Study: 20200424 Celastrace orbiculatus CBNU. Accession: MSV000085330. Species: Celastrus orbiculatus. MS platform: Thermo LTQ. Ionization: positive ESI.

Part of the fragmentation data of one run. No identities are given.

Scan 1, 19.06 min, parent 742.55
m/z (Th)	Relative
675.51	1.000
657.51	0.640
449.33	0.113
639.56	0.105
461.48	0.035
689.63	0.033
707.49	0.027

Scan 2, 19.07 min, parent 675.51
m/z (Th)	Relative
657.62	1.000
639.59	0.326
621.55	0.115
449.41	0.110
515.47	0.067
265.20	0.066
461.48	0.060
405.37	0.041
349.26	0.029
497.54	0.028
487.33	0.026
603.70	0.022

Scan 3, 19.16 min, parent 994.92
m/z (Th)	Relative
657.52	1.000
927.64	0.860
639.54	0.808
909.71	0.681
449.33	0.502
713.62	0.480
621.59	0.423
945.78	0.102
429.42	0.081
443.46	0.075
515.36	0.068
531.38	0.057
595.65	0.056
431.44	0.054
603.60	0.049
497.42	0.048
891.56	0.040
451.46	0.034
513.49	0.034
671.60	0.032
601.35	0.032
533.45	0.031

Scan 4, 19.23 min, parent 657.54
m/z (Th)	Relative
639.59	1.000
449.35	0.184
621.60	0.134
443.36	0.082
613.62	0.081
451.44	0.052
429.57	0.047
531.53	0.045
513.55	0.044
603.72	0.036
219.12	0.036
577.44	0.034
417.62	0.030
455.55	0.029
595.63	0.029
247.38	0.029
425.55	0.029
313.34	0.027
223.18	0.025
331.39	0.025
473.62	0.022
479.39	0.022

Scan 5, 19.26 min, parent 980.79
m/z (Th)	Relative
657.55	1.000
913.73	0.891
639.60	0.880
895.82	0.617
449.33	0.522
699.62	0.488
621.62	0.383
931.69	0.121
515.46	0.107
429.42	0.100
603.64	0.077
443.39	0.075
895.20	0.072
531.48	0.065
497.40	0.064
587.46	0.060
331.21	0.051
513.47	0.049
577.57	0.042
595.64	0.040
877.69	0.040
671.71	0.039

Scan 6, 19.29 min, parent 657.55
m/z (Th)	Relative
639.62	1.000
621.46	0.139
613.63	0.138
429.46	0.136
449.33	0.115
513.41	0.101
443.30	0.079
603.59	0.050
469.50	0.050
451.43	0.047
387.23	0.047
425.39	0.045
331.20	0.041
263.16	0.041
583.61	0.040
305.17	0.034
397.43	0.034
565.62	0.034
357.45	0.032
413.32	0.031
223.30	0.030
533.24	0.030

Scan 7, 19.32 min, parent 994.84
m/z (Th)	Relative
657.53	1.000
927.65	0.928
639.53	0.907
909.70	0.737
713.59	0.504
449.35	0.446
621.55	0.371
515.51	0.098
945.75	0.090
531.38	0.074
595.66	0.070
603.57	0.070
443.38	0.065
331.34	0.057
513.52	0.055
431.37	0.054
429.43	0.054
891.71	0.049
497.46	0.040
601.32	0.038
451.45	0.037
671.47	0.036

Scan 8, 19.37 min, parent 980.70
m/z (Th)	Relative
657.56	1.000
639.52	0.868
913.79	0.815
895.69	0.662
449.39	0.525
699.69	0.435
621.62	0.382
515.44	0.099
931.80	0.093
429.41	0.091
443.49	0.075
531.32	0.072
913.17	0.055
431.42	0.054
389.38	0.054
603.56	0.053
587.43	0.048
877.74	0.046
595.61	0.038
331.34	0.038
577.62	0.036
503.32	0.035

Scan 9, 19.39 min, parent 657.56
m/z (Th)	Relative
639.55	1.000
621.61	0.140
429.51	0.120
449.39	0.117
443.51	0.103
389.35	0.086
603.55	0.066
325.36	0.062
371.51	0.056
513.50	0.052
613.45	0.048
317.28	0.044
359.59	0.043
431.12	0.043
433.41	0.041
307.15	0.034
365.26	0.033
361.60	0.032
499.46	0.031
425.56	0.029
455.43	0.029
577.68	0.029

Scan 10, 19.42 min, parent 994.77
m/z (Th)	Relative
657.54	1.000
639.50	0.838
927.79	0.810
909.65	0.605
449.41	0.502
713.57	0.462
621.64	0.393
945.73	0.123
515.41	0.079
603.59	0.076
443.35	0.070
425.47	0.063
595.65	0.060
531.37	0.056
431.29	0.052
577.57	0.051
671.58	0.049
891.61	0.038
429.42	0.036
513.52	0.035
389.46	0.035
497.45	0.033

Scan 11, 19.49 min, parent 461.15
m/z (Th)	Relative
217.15	1.000
339.11	0.646
175.08	0.340
159.06	0.244
321.21	0.115
199.12	0.089
281.26	0.070
147.00	0.037
157.00	0.036
189.14	0.034
173.16	0.025

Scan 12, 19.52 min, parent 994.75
m/z (Th)	Relative
657.54	1.000
927.68	0.816
639.50	0.806
909.72	0.625
449.32	0.456
621.56	0.395
713.68	0.393
945.80	0.081
515.49	0.070
603.55	0.063
431.42	0.060
443.48	0.060
531.37	0.055
429.34	0.054
513.42	0.053
425.36	0.047
891.80	0.045
331.25	0.044
595.71	0.041
405.36	0.038
497.32	0.030
413.36	0.030

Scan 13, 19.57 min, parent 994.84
m/z (Th)	Relative
657.59	1.000
927.70	0.868
639.60	0.783
909.81	0.649
449.40	0.515
713.57	0.442
621.55	0.378
515.43	0.092
431.39	0.073
443.46	0.068
429.38	0.066
595.60	0.065
945.64	0.064
531.51	0.050
603.59	0.049
425.45	0.047
891.73	0.045
331.32	0.043
513.48	0.042
601.45	0.038
413.54	0.038
671.58	0.036

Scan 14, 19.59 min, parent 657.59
m/z (Th)	Relative
639.50	1.000
621.67	0.209
449.47	0.123
443.34	0.110
429.46	0.079
425.48	0.076
469.44	0.065
513.65	0.050
451.41	0.035
269.30	0.031
613.62	0.031
531.35	0.031
371.42	0.027
387.37	0.027
515.32	0.027
325.64	0.025
565.57	0.023
543.38	0.022
487.55	0.021
411.05	0.020

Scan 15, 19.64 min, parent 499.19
m/z (Th)	Relative
215.16	1.000
337.18	0.575
397.16	0.502
335.22	0.323
439.25	0.268
355.18	0.178
197.15	0.140
233.17	0.133
295.12	0.124
279.14	0.123
257.20	0.093
175.14	0.086
173.09	0.082
157.04	0.071
377.24	0.063
457.07	0.063
317.26	0.055
187.12	0.046
189.14	0.045
259.20	0.044
319.34	0.039
253.18	0.034

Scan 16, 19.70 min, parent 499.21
m/z (Th)	Relative
215.15	1.000
337.18	0.616
397.15	0.509
335.22	0.305
439.30	0.266
197.12	0.182
355.07	0.166
233.05	0.134
279.16	0.114
257.15	0.113
295.16	0.106
175.08	0.097
156.99	0.086
259.20	0.082
377.29	0.072
457.21	0.060
189.19	0.052
253.20	0.043
187.00	0.042
456.60	0.041
319.18	0.036
317.17	0.033

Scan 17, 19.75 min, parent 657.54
m/z (Th)	Relative
639.64	1.000
621.59	0.125
443.50	0.109
449.39	0.079
451.42	0.059
603.33	0.054
613.41	0.046
429.41	0.045
595.68	0.044
373.47	0.043
425.50	0.043
469.32	0.040
273.25	0.033
513.47	0.032
389.39	0.032
547.66	0.030
559.55	0.029
291.37	0.029
411.48	0.029
487.49	0.028
221.13	0.025
397.41	0.025

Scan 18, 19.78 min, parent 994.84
m/z (Th)	Relative
657.60	1.000
927.75	0.829
639.60	0.802
909.70	0.673
713.67	0.501
449.38	0.470
621.53	0.394
945.76	0.085
429.45	0.085
515.38	0.083
331.23	0.068
443.39	0.066
431.47	0.063
671.60	0.063
513.49	0.056
531.36	0.054
595.58	0.044
497.56	0.044
603.59	0.043
601.52	0.039
891.63	0.039
425.49	0.036

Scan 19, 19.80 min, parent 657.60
m/z (Th)	Relative
639.63	1.000
621.51	0.206
595.69	0.125
443.47	0.117
513.46	0.105
603.68	0.070
331.36	0.067
429.34	0.066
269.16	0.062
449.41	0.056
401.70	0.055
275.10	0.048
293.29	0.042
365.25	0.040
577.61	0.038
479.70	0.037
437.47	0.033
469.60	0.032
455.32	0.032
503.66	0.032
533.61	0.027
613.64	0.027

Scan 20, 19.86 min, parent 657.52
m/z (Th)	Relative
639.66	1.000
429.41	0.148
621.65	0.125
425.44	0.080
451.48	0.075
449.37	0.068
595.52	0.059
533.52	0.048
565.48	0.044
301.28	0.037
445.44	0.035
577.51	0.032
415.38	0.032
389.75	0.029
275.32	0.028
613.66	0.027
437.44	0.026
443.49	0.025
621.05	0.025
217.15	0.024
639.04	0.024
207.10	0.023

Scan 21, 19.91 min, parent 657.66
m/z (Th)	Relative
639.61	1.000
621.60	0.233
443.49	0.101
515.53	0.077
449.34	0.075
487.49	0.062
371.43	0.046
327.26	0.045
425.23	0.041
277.12	0.038
389.32	0.038
531.40	0.037
613.46	0.036
595.64	0.035
425.84	0.035
603.52	0.034
405.34	0.032
313.49	0.031
577.53	0.030
429.45	0.030
235.29	0.030
445.55	0.029

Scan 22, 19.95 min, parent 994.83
m/z (Th)	Relative
657.52	1.000
927.76	0.848
639.59	0.704
909.70	0.581
713.67	0.455
449.33	0.454
621.54	0.357
945.71	0.114
515.43	0.092
595.47	0.063
603.62	0.060
443.42	0.058
531.39	0.056
429.44	0.050
331.34	0.049
891.67	0.048
413.43	0.045
431.37	0.044
425.46	0.041
513.48	0.039
533.38	0.038
389.32	0.037

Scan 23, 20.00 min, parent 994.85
m/z (Th)	Relative
657.53	1.000
927.77	0.855
639.54	0.840
909.71	0.708
449.32	0.511
713.59	0.465
621.51	0.405
945.74	0.098
443.41	0.075
431.43	0.073
595.62	0.070
603.55	0.067
531.43	0.067
429.33	0.053
515.38	0.052
671.61	0.042
731.74	0.041
425.36	0.040
497.48	0.038
601.31	0.038
513.43	0.037
405.38	0.035

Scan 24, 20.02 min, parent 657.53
m/z (Th)	Relative
639.52	1.000
621.57	0.214
429.49	0.101
595.56	0.096
389.32	0.073
469.44	0.070
603.66	0.066
613.66	0.065
513.22	0.061
425.53	0.060
427.41	0.051
443.52	0.051
561.66	0.048
449.30	0.048
401.53	0.036
565.52	0.036
577.62	0.034
499.21	0.033
331.37	0.033
265.04	0.032
531.57	0.032
549.59	0.031

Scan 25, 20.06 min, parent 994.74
m/z (Th)	Relative
657.60	1.000
927.71	0.895
639.56	0.796
909.71	0.645
713.67	0.492
449.34	0.479
621.54	0.461
945.72	0.092
443.39	0.090
595.64	0.076
515.39	0.072
429.35	0.064
603.53	0.061
331.31	0.057
431.41	0.056
497.48	0.055
513.39	0.050
531.51	0.047
671.73	0.039
387.40	0.039
577.61	0.039
389.30	0.038

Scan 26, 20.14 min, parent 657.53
m/z (Th)	Relative
639.58	1.000
621.58	0.200
443.55	0.109
425.39	0.100
449.42	0.093
429.54	0.079
513.57	0.067
603.59	0.049
431.48	0.048
595.67	0.046
407.39	0.046
469.56	0.046
313.27	0.045
339.54	0.044
613.79	0.042
411.57	0.038
465.63	0.038
371.45	0.034
573.50	0.029
317.22	0.028
389.26	0.028
463.38	0.028

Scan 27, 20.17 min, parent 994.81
m/z (Th)	Relative
657.66	1.000
927.67	0.985
639.58	0.868
909.75	0.683
713.56	0.530
449.38	0.457
621.53	0.423
443.40	0.094
515.48	0.077
945.81	0.074
431.48	0.072
603.53	0.069
429.46	0.068
531.40	0.059
331.31	0.058
671.59	0.055
497.54	0.053
533.25	0.042
595.60	0.040
413.39	0.039
689.58	0.034
389.36	0.032

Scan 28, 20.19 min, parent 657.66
m/z (Th)	Relative
639.47	1.000
621.52	0.113
443.37	0.107
449.40	0.106
425.42	0.103
331.33	0.085
513.36	0.067
595.66	0.065
293.25	0.058
271.29	0.055
233.00	0.053
603.69	0.048
387.46	0.047
451.42	0.046
393.63	0.046
235.39	0.044
533.30	0.043
247.22	0.043
401.60	0.040
613.67	0.039
209.41	0.039
429.25	0.036

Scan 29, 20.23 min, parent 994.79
m/z (Th)	Relative
657.61	1.000
639.53	0.879
927.67	0.825
909.66	0.706
713.62	0.516
449.33	0.499
621.53	0.399
945.76	0.109
515.37	0.095
603.53	0.092
531.35	0.087
429.47	0.074
431.46	0.072
671.57	0.052
443.41	0.045
331.29	0.045
891.62	0.043
595.45	0.040
577.55	0.038
387.31	0.038
533.50	0.036
413.25	0.035

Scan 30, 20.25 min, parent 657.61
m/z (Th)	Relative
639.61	1.000
621.40	0.182
429.52	0.162
405.63	0.124
331.42	0.106
435.55	0.102
613.50	0.099
443.41	0.096
425.52	0.089
321.55	0.080
447.36	0.063
595.65	0.063
323.27	0.048
213.35	0.047
577.70	0.043
383.44	0.042
341.38	0.041
603.41	0.041
299.64	0.039
449.28	0.037
513.33	0.037
495.42	0.035

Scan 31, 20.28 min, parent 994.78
m/z (Th)	Relative
657.65	1.000
639.61	0.938
927.77	0.891
909.73	0.668
449.30	0.550
713.66	0.437
621.59	0.433
443.46	0.094
945.74	0.090
429.52	0.072
515.43	0.068
513.42	0.064
531.38	0.062
595.69	0.051
671.52	0.048
425.47	0.045
601.35	0.045
603.67	0.044
731.67	0.044
431.36	0.040
331.28	0.039
891.66	0.038

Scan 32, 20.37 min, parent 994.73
m/z (Th)	Relative
927.73	1.000
657.59	0.949
639.57	0.866
909.69	0.613
713.65	0.442
449.34	0.441
621.61	0.416
945.64	0.096
443.45	0.090
603.62	0.073
429.33	0.065
515.42	0.061
513.41	0.057
595.60	0.057
531.46	0.052
431.43	0.052
497.47	0.051
671.79	0.046
425.48	0.044
331.20	0.041
389.32	0.031
577.50	0.028

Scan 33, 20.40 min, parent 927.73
m/z (Th)	Relative
909.74	1.000
639.63	0.315
713.63	0.283
425.45	0.147
621.68	0.105
603.54	0.067
515.27	0.065
657.47	0.059
443.51	0.051
433.57	0.048
687.56	0.048
319.58	0.037
469.60	0.036
331.17	0.035
533.58	0.035
465.56	0.034
695.73	0.032
347.17	0.032
497.68	0.030
309.09	0.029
429.53	0.028
529.46	0.027

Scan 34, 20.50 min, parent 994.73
m/z (Th)	Relative
657.56	1.000
927.75	0.999
639.51	0.939
909.73	0.697
713.69	0.479
449.36	0.416
621.54	0.390
945.70	0.118
515.47	0.087
443.43	0.080
431.43	0.076
671.56	0.076
429.43	0.073
531.37	0.068
595.56	0.067
603.62	0.048
425.56	0.044
331.28	0.041
699.68	0.039
497.48	0.038
601.31	0.031
731.71	0.031

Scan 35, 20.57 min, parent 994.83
m/z (Th)	Relative
639.54	1.000
657.53	0.907
927.69	0.836
909.82	0.681
449.42	0.461
713.66	0.430
621.59	0.387
515.37	0.092
945.81	0.091
443.43	0.083
431.42	0.072
513.47	0.064
531.41	0.063
429.30	0.053
595.61	0.053
413.43	0.049
603.62	0.049
497.49	0.048
331.40	0.041
731.59	0.036
471.39	0.033
405.39	0.033

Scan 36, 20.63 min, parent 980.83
m/z (Th)	Relative
657.51	1.000
913.76	0.977
639.54	0.747
895.71	0.668
449.37	0.449
621.51	0.426
699.67	0.424
931.80	0.104
497.42	0.086
429.34	0.084
595.69	0.077
515.50	0.066
431.49	0.061
531.64	0.053
443.39	0.047
613.54	0.043
577.76	0.041
587.41	0.041
331.21	0.038
411.59	0.035
413.33	0.034
487.44	0.032

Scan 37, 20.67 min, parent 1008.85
m/z (Th)	Relative
657.60	1.000
639.51	0.875
941.68	0.780
923.78	0.724
449.41	0.584
727.58	0.559
621.55	0.454
959.83	0.155
595.60	0.117
431.55	0.110
531.46	0.096
425.45	0.089
515.46	0.077
653.61	0.072
497.45	0.065
877.09	0.061
389.39	0.060
603.65	0.053
429.62	0.051
533.44	0.050
577.80	0.049
443.26	0.046

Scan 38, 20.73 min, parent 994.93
m/z (Th)	Relative
927.76	1.000
657.61	0.924
639.60	0.779
909.84	0.663
713.72	0.558
449.38	0.468
621.45	0.373
945.72	0.117
515.42	0.091
443.37	0.076
603.59	0.074
927.06	0.067
429.34	0.065
909.20	0.064
577.60	0.061
531.32	0.061
731.62	0.054
601.35	0.053
481.39	0.049
513.41	0.048
425.49	0.047
533.48	0.045

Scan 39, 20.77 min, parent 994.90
m/z (Th)	Relative
927.63	1.000
657.53	0.952
909.76	0.855
639.60	0.767
449.34	0.529
713.64	0.523
621.56	0.428
429.36	0.140
945.81	0.115
515.48	0.108
431.39	0.084
601.41	0.065
531.37	0.063
331.29	0.063
443.29	0.062
497.46	0.059
389.31	0.053
595.64	0.051
425.43	0.050
731.52	0.049
513.57	0.046
891.83	0.043

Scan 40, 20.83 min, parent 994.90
m/z (Th)	Relative
657.50	1.000
927.77	0.915
639.54	0.876
909.82	0.626
621.51	0.545
713.73	0.456
449.40	0.453
531.42	0.130
443.46	0.098
603.53	0.093
431.39	0.091
595.63	0.084
425.48	0.075
945.79	0.072
515.56	0.061
387.33	0.053
909.19	0.051
429.35	0.046
641.78	0.043
497.59	0.042
533.34	0.042
671.33	0.040

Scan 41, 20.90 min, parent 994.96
m/z (Th)	Relative
657.59	1.000
927.65	0.866
639.51	0.796
909.67	0.573
713.65	0.506
449.43	0.450
621.55	0.284
431.39	0.096
515.40	0.082
429.44	0.061
595.62	0.061
945.79	0.056
531.46	0.055
451.57	0.050
577.52	0.048
671.69	0.046
689.54	0.041
443.41	0.040
513.51	0.039
331.31	0.038
495.36	0.038
497.55	0.037

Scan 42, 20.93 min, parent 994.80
m/z (Th)	Relative
657.65	1.000
927.69	0.770
639.63	0.754
909.81	0.673
449.41	0.474
621.63	0.411
713.55	0.408
945.85	0.130
515.41	0.100
531.31	0.093
429.28	0.061
603.44	0.051
513.47	0.050
601.33	0.049
389.38	0.043
431.30	0.040
395.46	0.039
689.68	0.037
497.36	0.036
671.73	0.034
443.36	0.032
413.56	0.030

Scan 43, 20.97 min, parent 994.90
m/z (Th)	Relative
657.57	1.000
639.57	0.989
927.72	0.973
449.39	0.609
713.54	0.509
621.66	0.465
909.83	0.460
515.45	0.105
909.19	0.096
431.47	0.095
945.78	0.080
595.58	0.077
425.39	0.075
577.61	0.068
603.43	0.063
413.40	0.052
731.66	0.049
429.41	0.044
533.47	0.041
385.65	0.039
601.35	0.035
443.53	0.035

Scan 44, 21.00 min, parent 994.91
m/z (Th)	Relative
657.54	1.000
927.74	0.819
909.69	0.681
639.53	0.649
621.61	0.477
449.35	0.433
713.74	0.330
595.65	0.093
515.25	0.080
429.33	0.072
945.71	0.069
431.42	0.057
891.80	0.054
443.32	0.049
531.56	0.047
469.63	0.046
671.71	0.044
731.40	0.043
425.56	0.041
405.58	0.038
603.63	0.037
513.35	0.034

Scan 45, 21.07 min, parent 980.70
m/z (Th)	Relative
657.60	1.000
913.70	0.972
639.58	0.688
895.70	0.671
449.45	0.506
699.68	0.431
621.61	0.396
443.17	0.102
387.22	0.083
531.44	0.078
429.33	0.074
451.59	0.071
389.46	0.067
671.54	0.057
515.48	0.055
962.95	0.053
717.55	0.052
295.19	0.047
365.27	0.042
425.37	0.039
385.32	0.038
595.58	0.036

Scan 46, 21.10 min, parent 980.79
m/z (Th)	Relative
657.59	1.000
913.72	0.907
895.81	0.787
639.62	0.748
449.33	0.546
699.64	0.413
621.55	0.376
515.53	0.150
931.99	0.113
429.41	0.095
489.48	0.076
387.14	0.075
513.52	0.059
595.63	0.053
671.86	0.045
613.83	0.045
355.22	0.044
877.93	0.044
717.87	0.043
319.26	0.042
413.48	0.040
945.49	0.040

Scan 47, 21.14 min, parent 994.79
m/z (Th)	Relative
657.60	1.000
909.77	0.778
927.74	0.707
639.67	0.665
713.73	0.569
621.60	0.439
449.42	0.280
515.40	0.104
595.41	0.085
531.36	0.069
891.73	0.068
331.35	0.062
443.41	0.061
453.80	0.059
431.41	0.055
603.57	0.052
601.23	0.049
533.48	0.045
371.46	0.041
497.56	0.040
689.69	0.040
731.65	0.040

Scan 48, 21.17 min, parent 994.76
m/z (Th)	Relative
639.58	1.000
657.60	0.951
927.63	0.882
449.38	0.600
713.71	0.596
909.82	0.542
621.53	0.476
945.82	0.138
515.42	0.115
429.41	0.101
425.42	0.095
431.47	0.094
473.30	0.088
952.37	0.083
513.40	0.073
531.28	0.069
331.24	0.062
579.70	0.060
443.44	0.058
603.29	0.056
671.76	0.053
713.02	0.048

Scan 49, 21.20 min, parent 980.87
m/z (Th)	Relative
657.60	1.000
913.67	0.823
639.53	0.802
699.57	0.560
449.31	0.539
895.76	0.521
621.64	0.464
515.36	0.171
595.64	0.132
429.37	0.092
389.26	0.080
877.72	0.068
497.38	0.059
443.48	0.057
425.35	0.053
387.41	0.050
331.43	0.046
717.69	0.043
577.68	0.042
645.59	0.041
291.16	0.039
481.38	0.038

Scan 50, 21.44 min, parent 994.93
m/z (Th)	Relative
657.54	1.000
927.71	0.983
639.58	0.846
909.78	0.733
621.59	0.419
449.36	0.397
713.43	0.210
497.42	0.134
699.68	0.116
543.50	0.096
531.44	0.076
577.73	0.075
731.67	0.070
425.32	0.061
389.19	0.059
473.68	0.055
595.70	0.052
603.47	0.050
399.41	0.048
319.43	0.047
385.46	0.046
481.18	0.044

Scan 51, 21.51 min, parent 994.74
m/z (Th)	Relative
927.78	1.000
657.52	0.951
639.59	0.599
713.62	0.450
909.74	0.437
449.37	0.424
621.54	0.375
431.34	0.128
429.43	0.084
945.87	0.079
451.38	0.074
533.12	0.064
613.69	0.061
389.43	0.059
671.45	0.058
443.56	0.057
689.55	0.052
731.25	0.050
601.53	0.050
415.80	0.043
595.55	0.043
641.31	0.040

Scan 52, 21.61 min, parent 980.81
m/z (Th)	Relative
913.81	1.000
639.69	0.878
657.66	0.673
449.36	0.578
699.57	0.474
621.50	0.418
895.72	0.416
595.81	0.163
931.70	0.161
877.75	0.130
503.27	0.096
671.80	0.087
431.59	0.085
429.27	0.084
689.63	0.083
487.45	0.078
405.27	0.075
453.55	0.066
531.47	0.063
603.68	0.057
443.62	0.055
515.64	0.048

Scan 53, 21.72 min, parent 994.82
m/z (Th)	Relative
657.55	1.000
909.76	0.974
639.68	0.944
927.68	0.553
713.60	0.454
621.59	0.437
449.47	0.422
515.35	0.131
891.65	0.102
513.42	0.099
945.75	0.093
443.44	0.085
441.68	0.073
431.48	0.067
577.54	0.055
413.35	0.054
405.43	0.051
425.53	0.051
351.27	0.049
595.49	0.047
305.41	0.043
635.44	0.039

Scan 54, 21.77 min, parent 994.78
m/z (Th)	Relative
657.57	1.000
927.69	0.863
621.58	0.646
449.41	0.615
639.60	0.527
909.93	0.520
713.72	0.417
909.25	0.166
513.59	0.108
429.38	0.087
443.40	0.080
613.55	0.070
689.70	0.064
451.22	0.057
891.83	0.054
425.64	0.051
431.49	0.049
333.33	0.041
515.49	0.041
517.43	0.040
459.44	0.037
349.54	0.036

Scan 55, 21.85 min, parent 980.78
m/z (Th)	Relative
657.56	1.000
913.84	0.741
639.58	0.597
895.74	0.557
699.69	0.536
449.27	0.402
621.67	0.355
932.06	0.186
595.53	0.140
913.14	0.129
469.49	0.094
405.56	0.090
443.61	0.086
653.75	0.084
645.35	0.081
687.65	0.075
931.45	0.067
531.35	0.066
689.59	0.061
341.01	0.059
869.75	0.059
481.51	0.055

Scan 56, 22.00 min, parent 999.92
m/z (Th)	Relative
981.84	1.000
982.87	0.606
955.87	0.123
956.82	0.061
949.95	0.051
967.72	0.047
729.50	0.037
753.78	0.037
711.55	0.023
629.45	0.021

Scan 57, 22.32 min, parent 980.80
m/z (Th)	Relative
657.52	1.000
449.37	0.848
913.47	0.750
639.62	0.612
621.62	0.360
895.86	0.353
699.60	0.245
931.67	0.166
727.76	0.100
513.62	0.093
331.27	0.088
387.59	0.085
429.44	0.075
515.31	0.066
443.67	0.059
711.32	0.059
595.51	0.058
577.71	0.057
487.36	0.053
561.64	0.048
679.67	0.046
345.34	0.045

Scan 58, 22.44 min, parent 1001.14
m/z (Th)	Relative
982.88	1.000
983.92	0.599
957.01	0.199
957.83	0.157
730.62	0.055
968.88	0.053
950.81	0.050
969.73	0.049
712.61	0.043
951.96	0.038
729.74	0.031

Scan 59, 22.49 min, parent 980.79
m/z (Th)	Relative
639.43	1.000
913.62	0.924
657.59	0.889
895.60	0.604
699.62	0.269
621.52	0.237
449.38	0.181
371.19	0.112
877.65	0.076
603.72	0.067
395.41	0.060
431.39	0.058
497.38	0.055
645.48	0.054
625.68	0.050
938.08	0.048
389.51	0.041
455.40	0.040
331.47	0.037
717.93	0.036
711.85	0.035
443.31	0.035

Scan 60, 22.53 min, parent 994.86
m/z (Th)	Relative
639.62	1.000
927.72	0.912
657.55	0.860
909.67	0.743
449.45	0.524
713.65	0.441
621.55	0.224
443.46	0.178
945.87	0.177
891.91	0.132
431.56	0.120
575.57	0.090
613.75	0.082
411.21	0.080
389.32	0.077
483.63	0.069
341.19	0.055
497.28	0.052
441.46	0.050
425.78	0.046
699.76	0.044
331.43	0.040

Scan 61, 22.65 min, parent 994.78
m/z (Th)	Relative
657.59	1.000
639.59	0.969
927.57	0.956
909.84	0.751
713.71	0.527
449.48	0.485
621.75	0.223
671.45	0.213
431.35	0.179
603.52	0.154
595.43	0.139
531.59	0.129
725.81	0.094
945.77	0.076
389.34	0.074
405.30	0.072
499.63	0.071
429.16	0.071
447.36	0.070
415.24	0.066
321.42	0.062
425.07	0.052

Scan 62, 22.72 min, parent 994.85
m/z (Th)	Relative
657.65	1.000
927.76	0.867
639.58	0.845
449.42	0.558
909.75	0.553
621.65	0.509
713.71	0.453
413.46	0.189
443.51	0.128
531.41	0.110
945.87	0.105
671.36	0.086
603.70	0.071
451.48	0.068
399.40	0.062
369.59	0.057
307.24	0.056
559.46	0.053
319.26	0.052
497.53	0.052
479.20	0.046
557.60	0.044

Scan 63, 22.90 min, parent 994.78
m/z (Th)	Relative
639.63	1.000
657.59	0.936
927.80	0.887
909.70	0.727
621.62	0.420
449.37	0.284
713.70	0.267
323.24	0.116
425.21	0.105
945.75	0.101
431.51	0.090
387.65	0.088
603.70	0.087
375.53	0.076
531.36	0.068
331.37	0.049
489.66	0.045
351.32	0.043
457.53	0.042
699.92	0.042
497.59	0.042
671.75	0.041
